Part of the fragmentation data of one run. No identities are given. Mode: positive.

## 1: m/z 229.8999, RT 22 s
60.0560;1% | 70.0655;2% | 80.9480;100% | 90.9767;13% | 100.0756;11% | 103.9540;2% | 114.0915;1% | 142.0862;2% | 162.0499;1%

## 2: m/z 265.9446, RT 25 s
60.9772;1% | 62.9824;1% | 72.0811;2% | 73.1011;2% | 87.0444;2% | 103.9542;10% | 104.1069;4% | 134.0232;2% | 134.0321;16% | 138.0521;3% | 149.0326;4% | 178.0863;4% | 184.9797;100% | 265.9433;2%

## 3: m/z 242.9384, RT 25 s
58.0655;2% | 60.0561;2% | 62.9821;3% | 80.9479;19% | 84.0811;1% | 86.0962;2% | 103.9540;1% | 136.0759;2% | 142.9380;2% | 163.0343;4% | 184.9796;100% | 242.9391;2%

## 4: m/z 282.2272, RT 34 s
70.0655;2% | 71.0857;5% | 85.0649;2% | 88.1121;78% | 108.9954;15% | 120.0807;3% | 121.0840;5% | 126.0216;2% | 136.0063;37% | 136.0618;4% | 136.0757;2% | 137.0458;3% | 142.0552;1% | 150.0769;6% | 152.0374;10% | 182.0116;100% | 195.1223;2% | 236.0942;2%

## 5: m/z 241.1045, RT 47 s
70.0655;6% | 113.9561;3% | 223.0932;18% | 241.1042;100%

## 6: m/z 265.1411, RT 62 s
69.0702;3% | 70.0656;3% | 72.0812;6% | 81.9963;3% | 84.0808;4% | 86.0966;10% | 114.1028;3% | 175.8709;3% | 205.1326;3% | 206.1171;10% | 254.9221;3% | 265.1408;100%

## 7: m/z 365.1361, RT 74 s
60.9923;6% | 86.0600;14% | 86.0965;12% | 128.1071;14% | 169.9173;8% | 173.1844;7% | 245.1494;11% | 313.1399;8% | 365.1371;100%

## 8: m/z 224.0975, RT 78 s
70.0653;3% | 103.8562;3% | 165.0547;8% | 166.1226;9% | 190.9033;4% | 193.9214;3% | 206.1526;4% | 224.0975;100%

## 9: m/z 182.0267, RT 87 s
99.0441;1% | 100.0392;2% | 108.9954;100% | 112.0868;1% | 126.0220;3% | 127.0059;23% | 136.0062;67% | 154.0166;3% | 155.0164;2% | 164.0009;1% | 182.0266;76%

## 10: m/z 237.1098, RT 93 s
50.9072;3% | 70.0654;6% | 86.0965;5% | 106.0733;4% | 114.1023;10% | 120.0805;5% | 133.0836;4% | 134.0961;4% | 137.8924;4% | 146.0597;5% | 178.1579;6% | 220.1264;5% | 237.1096;100%

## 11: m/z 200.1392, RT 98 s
56.0499;17% | 60.0561;100% | 71.0858;38% | 73.0108;9% | 95.0855;37% | 98.0350;10% | 99.0803;29% | 100.0505;13% | 100.1122;21% | 102.0550;20% | 112.1121;30% | 114.0662;36% | 141.0498;12% | 141.0905;13% | 154.1224;15% | 155.1174;11% | 182.1289;40% | 200.1417;68%

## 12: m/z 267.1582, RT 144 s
59.0496;47% | 89.0597;21% | 97.0649;9% | 99.0440;15% | 111.0804;7% | 123.0804;11% | 125.0596;12% | 133.0859;9% | 149.0963;11% | 151.0963;14% | 163.1116;7% | 189.1272;10% | 191.1064;11% | 207.1375;9% | 209.1172;31% | 231.1378;11% | 249.1483;22% | 267.1563;100%

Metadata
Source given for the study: environmental samples
Instrument: Q Exactive
Method: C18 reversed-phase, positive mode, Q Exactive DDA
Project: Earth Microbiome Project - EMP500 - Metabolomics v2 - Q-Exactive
